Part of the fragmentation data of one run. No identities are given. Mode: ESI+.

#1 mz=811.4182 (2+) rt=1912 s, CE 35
      Product m/z RelativeIntensity
         666.0966              1168
         680.1738              5200
         722.6678              1393
         736.5894             10000
         737.5416              2603
         787.8821               850
         788.5706              1197
         793.2006               967
        1164.5247              1915
        1165.5416              1136

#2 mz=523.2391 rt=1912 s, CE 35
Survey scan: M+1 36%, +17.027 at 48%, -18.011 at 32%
      Product m/z RelativeIntensity
         310.9742              3894
         312.9325              5073
         358.9156              2512
         361.1102              6021
         481.8029              3557
         503.0592              2219
         504.4717              2966
         505.2509             10000
         507.1332              4172
         508.1801              4294

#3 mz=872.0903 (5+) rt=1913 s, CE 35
      Product m/z RelativeIntensity
         520.2000               452
         568.0553               468
         576.9251              1669
         801.8535              2061
         965.8432               737
        1039.5471               518
        1068.5438              4209
        1069.1543             10000
        1106.5505              1080
        1152.6105               715

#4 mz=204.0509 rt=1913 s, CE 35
      Product m/z RelativeIntensity
         166.0911              2059
         168.9814              3074
         172.1242              1398
         176.1149             10000
         177.0792              3745
         179.0887              1550
         183.0827              1871
         186.1754              2034
         193.9207              2406
         195.1240              1359

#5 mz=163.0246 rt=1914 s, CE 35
      Product m/z RelativeIntensity
          73.0964               504
          81.0915              4021
          86.9849               477
          91.0777               780
         111.1252               391
         119.0860               656
         120.9632             10000

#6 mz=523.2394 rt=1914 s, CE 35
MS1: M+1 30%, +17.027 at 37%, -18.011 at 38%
      Product m/z RelativeIntensity
         311.0068              6045
         311.9760              1860
         312.9988             10000
         361.0062              4446
         479.0623              2498
         481.8707              2759
         502.8817              2117
         504.8778              7373
         505.5113              3164
         507.2110              2056

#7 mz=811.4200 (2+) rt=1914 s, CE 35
      Product m/z RelativeIntensity
         666.0598              1323
         680.0998              5693
         723.0733               813
         736.5765             10000
         737.5203              2053
         787.8790               906
         788.6334              1171
         793.1674               820
        1164.5864              1584
        1165.5291              1143

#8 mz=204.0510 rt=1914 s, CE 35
      Product m/z RelativeIntensity
         162.1044              3088
         167.1465              3804
         168.1756              4409
         176.1109             10000
         177.0406              6494
         179.1460              1321
         186.0785              5347
         191.8757              1703
         193.9871              1636
         195.0057              1554

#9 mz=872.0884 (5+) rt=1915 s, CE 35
      Product m/z RelativeIntensity
         520.3495               551
         568.0324               384
         576.9234              1244
         801.8633              1559
         965.8520               404
        1068.4131              1304
        1069.0291             10000
        1106.3799               499
        1107.0378               388
        1152.5898               404

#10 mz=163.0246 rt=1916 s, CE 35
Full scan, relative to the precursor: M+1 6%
      Product m/z RelativeIntensity
          73.0902               411
          81.0617              3738
          87.0733               393
          91.0558               793
         111.0096               349
         113.1193               432
         119.0166               617
         120.9415             10000

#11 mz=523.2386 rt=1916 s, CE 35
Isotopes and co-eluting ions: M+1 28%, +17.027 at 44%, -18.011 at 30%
      Product m/z RelativeIntensity
         310.9352              8623
         312.9377             10000
         358.9553              1399
         360.8394              3174
         408.2601              1252
         477.1514              1152
         481.9247              2747
         502.9133              1294
         505.1010              5205
         506.9969              2456

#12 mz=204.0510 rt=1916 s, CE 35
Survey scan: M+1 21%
      Product m/z RelativeIntensity
         162.1381              3560
         167.0203              2668
         168.0077              2668
         176.0914              6743
         176.9144              9873
         183.0653             10000
         185.9752              8979
         191.7962              6069
         194.0665              8018
         194.9976              7729

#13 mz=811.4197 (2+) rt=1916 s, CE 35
      Product m/z RelativeIntensity
         666.1186              1509
         680.1017              4900
         681.0231               658
         722.6561              1295
         736.5839             10000
         737.4857              1935
         788.1789              1741
         793.2825               933
        1164.5394              1514
        1165.6044               784

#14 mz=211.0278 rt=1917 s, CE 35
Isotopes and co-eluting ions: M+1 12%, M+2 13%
      Product m/z RelativeIntensity
          73.0922               594
         109.0404              1058
         155.1679               555
         167.1185               617
         169.1028              1155
         183.0209              1135
         193.0497              1619
         194.1427              1050
         195.1128             10000
         197.0357               954

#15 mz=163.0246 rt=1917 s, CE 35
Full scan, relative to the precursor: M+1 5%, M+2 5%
      Product m/z RelativeIntensity
          73.0840               438
          81.0734              3811
          87.0575               464
          91.0754               643
         111.0496               332
         113.1458               380
         119.0762               727
         120.9325             10000

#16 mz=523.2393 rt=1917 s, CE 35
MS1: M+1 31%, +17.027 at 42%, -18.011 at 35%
      Product m/z RelativeIntensity
         311.0666              5366
         312.9721             10000
         360.9202              1431
         476.7617               986
         479.2231               844
         481.8324              1902
         491.3503               834
         504.4101               851
         505.1121              2206
         507.1032               999

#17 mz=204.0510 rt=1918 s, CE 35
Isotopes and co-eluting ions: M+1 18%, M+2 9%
      Product m/z RelativeIntensity
         129.9404              1432
         137.9241              2739
         168.0830              2255
         175.9716             10000
         177.1864              2272
         179.1503              2710
         183.0328              3379
         186.2241               969
         191.9750              2379
         195.1302              2003

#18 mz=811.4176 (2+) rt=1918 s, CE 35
      Product m/z RelativeIntensity
         680.1437              4521
         681.0114              1164
         722.6721              1254
         736.6062             10000
         737.5333              2286
         787.8154              1060
         788.6281              1293
         793.7341               922
        1164.5339              1782
        1165.5703               936

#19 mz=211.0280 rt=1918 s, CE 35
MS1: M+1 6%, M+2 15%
      Product m/z RelativeIntensity
         155.1483               723
         159.1564               526
         167.2084               550
         169.1708               983
         182.1681              1241
         183.1055              1370
         190.9775               599
         193.1441              2498
         194.9894             10000
         196.9434              1807

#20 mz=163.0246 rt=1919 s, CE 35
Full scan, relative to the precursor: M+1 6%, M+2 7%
      Product m/z RelativeIntensity
          73.0179               421
          81.1047              3650
          87.1082               418
          91.0925               737
         110.9681               364
         118.9556               632
         120.9363             10000

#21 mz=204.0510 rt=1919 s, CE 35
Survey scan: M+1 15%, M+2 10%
      Product m/z RelativeIntensity
         140.0190              1188
         166.9394              1209
         168.9840              1804
         176.1221             10000
         177.0054              4253
         182.9338              3442
         185.9846              1384
         190.0667              1168
         193.9363              4861
         195.1465              1287

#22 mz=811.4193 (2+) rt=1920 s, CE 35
      Product m/z RelativeIntensity
         666.1337              1132
         680.0739              4436
         681.0671              1124
         722.3958               827
         736.6254             10000
         737.5504              1509
         788.1642              1753
         793.2940               705
        1164.5812              1541
        1165.5391               895

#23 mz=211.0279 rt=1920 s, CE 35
      Product m/z RelativeIntensity
         105.1256               502
         141.0980               705
         169.0037               801
         182.0109               910
         182.9450               521
         192.0663               578
         192.9883              1254
         194.0546               501
         195.0412             10000
         196.9941               559

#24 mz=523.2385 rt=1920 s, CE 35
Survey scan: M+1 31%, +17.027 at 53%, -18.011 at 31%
      Product m/z RelativeIntensity
         310.9470              9995
         312.0942              1136
         312.9348             10000
         359.0515              1292
         361.0790              2585
         481.9308              1681
         502.8961              2224
         504.4051              1813
         505.1530              3850
         507.0446              2009

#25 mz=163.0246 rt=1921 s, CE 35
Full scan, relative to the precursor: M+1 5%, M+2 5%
      Product m/z RelativeIntensity
          73.0871               499
          81.0628              3684
          87.0957               378
          90.9994               809
         111.1003               380
         113.0383               362
         119.0620               578
         120.9562             10000

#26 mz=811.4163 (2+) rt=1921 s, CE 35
      Product m/z RelativeIntensity
         665.7566               748
         680.1490              4268
         680.9144              1100
         723.1564               994
         736.5677             10000
         737.4273              1976
         788.1226              2048
         793.2248               958
        1164.5996              1365
        1165.5774              1096

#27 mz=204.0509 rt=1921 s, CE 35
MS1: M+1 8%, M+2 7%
      Product m/z RelativeIntensity
         167.1824              2822
         168.0636              3037
         176.0376              8027
         177.1329              7676
         177.9942              2688
         178.9142              4436
         183.0470              4700
         186.0011              5811
         191.8257              3313
         194.2322             10000

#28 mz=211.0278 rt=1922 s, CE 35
      Product m/z RelativeIntensity
         151.1274               437
         165.0970               442
         169.1895               728
         181.9782               571
         183.0405               518
         193.0879              2617
         193.9964               523
         195.0270             10000
         196.1684               707
         196.9910              1056

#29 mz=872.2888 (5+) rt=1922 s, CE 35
      Product m/z RelativeIntensity
         520.3477               564
         576.9645              1285
         801.9373              1499
         965.7062               530
        1039.4246               335
        1068.3535              1147
        1068.9738             10000
        1106.4640               529
        1152.6028               437

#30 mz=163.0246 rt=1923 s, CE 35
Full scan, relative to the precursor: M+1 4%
      Product m/z RelativeIntensity
          73.0704               678
          87.0115               466
          91.0232               787
         119.0181               701
         120.9464             10000

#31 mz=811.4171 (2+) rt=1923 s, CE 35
      Product m/z RelativeIntensity
         666.0791              1161
         680.0980              5000
         681.0218               677
         723.1252               734
         736.5843             10000
         737.5227              1968
         788.1340              1755
         793.2887               670
        1164.5903              1342
        1165.5471               840

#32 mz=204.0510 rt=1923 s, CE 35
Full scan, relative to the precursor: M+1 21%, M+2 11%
      Product m/z RelativeIntensity
         162.0946              3679
         163.9349              2217
         166.9847              4565
         169.0332              2942
         176.0364             10000
         177.0170              8770
         183.1364              2261
         191.9862              3735
         194.0934              3555
         195.0087              5063

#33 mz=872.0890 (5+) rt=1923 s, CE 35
      Product m/z RelativeIntensity
         520.3732               302
         576.9520              1141
         801.9575              1637
         965.6733               328
        1039.4769               304
        1069.0321             10000
        1070.5615               318
        1106.7721               351
        1152.5061               397

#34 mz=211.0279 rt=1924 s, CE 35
      Product m/z RelativeIntensity
         141.0514               612
         147.0694               607
         183.1710              1005
         190.0113              1043
         190.7818               814
         193.1293              1897
         194.1607              1777
         195.0834             10000
         196.2314               929
         196.9877              1335

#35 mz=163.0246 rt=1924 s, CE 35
      Product m/z RelativeIntensity
          72.9958              1165
          81.0915              2651
          87.0943               403
          91.0249               677
         113.1396               578
         119.0622               646
         120.9615             10000

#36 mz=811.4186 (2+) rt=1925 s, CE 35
      Product m/z RelativeIntensity
         666.0889              1281
         680.1052              5044
         681.0265              1185
         722.6273              1495
         736.5964             10000
         737.4800              1935
         787.8620               925
         788.5681              1238
        1164.5490              1603
        1165.5703              1033

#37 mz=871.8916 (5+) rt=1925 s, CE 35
      Product m/z RelativeIntensity
         520.3494               505
         576.8951              1147
         801.8327              1076
         830.1436               335
         965.9249               511
        1039.5116               313
        1069.0060             10000
        1106.3843               392
        1152.6101               411

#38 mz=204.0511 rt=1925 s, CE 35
      Product m/z RelativeIntensity
         121.0945              2490
         138.1282              5229
         162.9691              4385
         169.1962              3286
         176.0933              8652
         177.0541             10000
         178.0146              1567
         178.9589              3250
         193.9951              9702
         195.1899              5298

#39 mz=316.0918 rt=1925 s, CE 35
      Product m/z RelativeIntensity
         146.9645              1586
         177.0415              2118
         261.0073              9194
         270.2000              2559
         272.9892              6577
         275.0280              2654
         278.7258              3093
         288.0344              3706
         297.1901             10000
         298.2366              4070

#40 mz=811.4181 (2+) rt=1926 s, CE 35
      Product m/z RelativeIntensity
         666.1316              2081
         679.8055              4204
         680.4262              3601
         681.0544              1489
         722.6752              1935
         736.3242              9111
         737.0126             10000
         788.1265              2639
        1164.5542              2406
        1165.5623              1626

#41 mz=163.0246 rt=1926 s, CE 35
      Product m/z RelativeIntensity
          73.0266              3330
          81.0856              2126
          87.0751               474
          91.0915               752
         111.1238               329
         119.0083               674
         120.9012             10000

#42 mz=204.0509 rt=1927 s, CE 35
      Product m/z RelativeIntensity
         140.0202              2026
         163.1099               854
         163.9910               751
         168.0276               946
         176.0474             10000
         177.0355              4395
         179.0951              3113
         183.1441              2440
         186.1941              1069
         194.1923              2017

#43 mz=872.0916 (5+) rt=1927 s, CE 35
      Product m/z RelativeIntensity
         520.3560               385
         568.2090               327
         576.8777              1542
         801.9232              1694
         965.6429               386
        1068.3455              1077
        1069.0078             10000
        1070.8805               367
        1106.5042               618
        1152.6240               389

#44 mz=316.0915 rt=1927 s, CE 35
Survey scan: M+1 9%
      Product m/z RelativeIntensity
         195.2318              4731
         260.1196              3599
         261.3010              4243
         270.1118              4724
         275.0773              7661
         279.2008              5781
         288.1899             10000
         297.2865              5166
         298.2114              7690
         301.2625              6118

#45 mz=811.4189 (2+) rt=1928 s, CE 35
      Product m/z RelativeIntensity
         666.0909              2371
         679.8674              4558
         680.5297              5776
         722.6892              2620
         736.3803             10000
         737.0776              9819
         788.0832              2715
        1164.6010              2404
        1165.5488              1616
        1221.6201              1257

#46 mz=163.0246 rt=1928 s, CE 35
      Product m/z RelativeIntensity
          73.0216              6191
          81.0667              2085
          87.0819               485
          91.1019               865
         111.1075               430
         113.0335              1641
         118.9826               753
         121.0198             10000

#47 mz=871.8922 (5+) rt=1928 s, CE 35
      Product m/z RelativeIntensity
         520.3817               593
         576.9179              1127
         801.8406              1666
         965.8386               676
        1039.5289               346
        1068.3540              1026
        1068.9880             10000
        1106.5686               516
        1144.1643               314
        1152.5747               507

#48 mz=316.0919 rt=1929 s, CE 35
      Product m/z RelativeIntensity
         250.1628              2522
         256.1457              3757
         261.0096             10000
         272.8655              3823
         274.2601              2927
         274.9739              3296
         288.1389              5444
         292.7957              2646
         298.2358              4329
         308.2672              6255

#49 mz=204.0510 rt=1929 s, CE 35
      Product m/z RelativeIntensity
         131.9805              1578
         162.9334              1069
         164.0837               969
         168.2187              1569
         173.9309              2484
         175.8796             10000
         177.0202              4033
         191.9335               901
         193.0589              1080
         193.9722              2318

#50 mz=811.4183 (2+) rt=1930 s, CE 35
      Product m/z RelativeIntensity
         680.0771              4380
         680.9416               760
         723.0508               682
         736.5908             10000
         737.4955              1824
         788.0497              1498
         788.9606               759
         793.1924               671
        1164.4670              1232
        1165.5154               988

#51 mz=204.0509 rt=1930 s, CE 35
      Product m/z RelativeIntensity
         160.8865               737
         162.0495               823
         166.0189               906
         176.0394             10000
         176.9738              5059
         183.0633               928
         186.0386              1741
         189.1641              1857
         194.0275              1677
         195.0343              1035

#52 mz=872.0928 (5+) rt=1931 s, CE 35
      Product m/z RelativeIntensity
         520.2184               464
         567.9991               343
         576.7809               941
         577.4322               337
         801.9547              1816
         830.3140               310
         965.9006               572
        1069.0009             10000
        1106.6431               614
        1152.6683               370

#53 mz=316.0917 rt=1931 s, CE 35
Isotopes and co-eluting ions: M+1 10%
      Product m/z RelativeIntensity
         257.1899              2295
         260.8571             10000
         270.2397              2291
         279.0466              4006
         283.2856              2632
         288.3071              2515
         297.2297              3782
         298.1657              5005
         301.3046              3103
         306.8152              4641

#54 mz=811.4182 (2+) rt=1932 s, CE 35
      Product m/z RelativeIntensity
         680.1331              5601
         681.0480              1005
         723.1103               881
         736.5704             10000
         737.5089              2056
         788.1239              1763
         793.2499               897
        1065.4772               819
        1164.5547              1763
        1165.5221               906

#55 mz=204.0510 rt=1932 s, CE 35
      Product m/z RelativeIntensity
         129.8605              2676
         138.0606              3359
         166.0107              3538
         168.0701              2358
         169.1904              2141
         176.1216              7896
         177.1240              6885
         179.1300              2290
         183.0582             10000
         194.0503              2698

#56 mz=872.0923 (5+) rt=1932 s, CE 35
      Product m/z RelativeIntensity
         576.7695               630
         577.4216               399
         802.0709              1868
         965.9202               533
        1039.5338               383
        1069.0275             10000
        1106.9673               446
        1152.6184               306

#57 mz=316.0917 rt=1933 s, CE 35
      Product m/z RelativeIntensity
          95.1254              2181
         257.9258              1796
         260.9490             10000
         270.3047              2861
         273.2991              3242
         274.8642              1859
         288.1773              4097
         297.3127              4277
         298.1902              5952
         306.7234              3228

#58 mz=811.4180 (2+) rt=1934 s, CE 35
      Product m/z RelativeIntensity
         666.1144              1285
         679.8707              2820
         680.5435              3193
         722.6555              1216
         736.5817             10000
         737.5537              1322
         788.1349              1824
        1065.4939               726
        1164.5907              1414
        1165.5707               861

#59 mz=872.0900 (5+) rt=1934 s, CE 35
      Product m/z RelativeIntensity
         576.8676               958
         801.7573              1429
         965.7380               345
        1039.5380               317
        1068.8265             10000
        1106.3868               471
        1152.5876               344

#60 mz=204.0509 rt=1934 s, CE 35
      Product m/z RelativeIntensity
         156.0641               921
         163.1978               966
         166.0663              1727
         176.0073             10000
         177.0979              4675
         178.1588              1313
         179.1191              2505
         183.0363              1024
         194.2393               789
         195.0396              1309

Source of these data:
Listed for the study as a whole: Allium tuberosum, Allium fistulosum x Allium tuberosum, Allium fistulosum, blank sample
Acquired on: LTQ-FT (Thermo Fisher Scientific)
Sample: cultivar: Kinumidori; organism: Allium tuberosum; tissue: leaf
Title: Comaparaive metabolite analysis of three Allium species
